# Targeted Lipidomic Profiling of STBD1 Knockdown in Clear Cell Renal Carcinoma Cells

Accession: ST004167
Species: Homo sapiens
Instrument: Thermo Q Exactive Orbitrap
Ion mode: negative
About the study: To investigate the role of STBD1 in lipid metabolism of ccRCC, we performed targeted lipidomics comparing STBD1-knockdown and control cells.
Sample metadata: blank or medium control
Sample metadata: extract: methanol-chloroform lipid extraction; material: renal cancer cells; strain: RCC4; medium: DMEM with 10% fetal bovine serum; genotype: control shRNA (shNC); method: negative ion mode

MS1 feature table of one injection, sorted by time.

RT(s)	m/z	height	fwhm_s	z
516	904.6082	2.5e4	6	-
516	279.8566	2.3e4	11	-
516	299.0023	2.1e4	13	-
516	1068.4938	2.0e4	11	-
516	257.2123	1.5e4	11	-
518	911.5660	5.7e4	7	-
518	876.4992	5.2e4	13	-
518	1013.5125	4.7e4	8	-
518	944.4857	4.1e4	10	-
518	858.4869	3.3e4	8	-
518	1142.4979	2.9e4	13	-
518	696.4975	2.8e4	8	-
518	791.5046	2.8e4	8	-
518	229.1078	1.9e4	8	-
518	304.9141	1.8e4	8	-
518	308.9163	1.8e4	11	-
518	227.1650	1.6e4	10	-
518	394.8909	1.6e4	10	-
518	283.2643	1.5e4	10	-
520	1023.5426	1.1e5	8	1
520	806.4963	8.8e4	8	1
520	1091.5303	6.5e4	8	-
520	306.9376	4.6e4	47	-
520	821.5532	4.2e4	10	-
520	742.5393	2.2e4	11	-
520	752.5410	2.0e4	10	-
520	217.8650	1.9e4	11	-
520	255.1601	1.8e4	11	-
520	1136.4782	1.7e4	10	-
521	1076.6372	6.7e4	6	1
521	215.8681	4.0e4	13	-
521	362.9406	3.2e4	16	-
521	211.0972	2.9e4	15	-
521	875.4856	2.2e4	7	-
521	1065.4810	2.0e4	8	-
521	656.8860	2.0e4	11	-
521	436.8777	1.6e4	10	-
521	257.1392	1.3e4	11	-
523	850.4837	9.1e4	10	1
523	761.5823	6.9e4	10	1
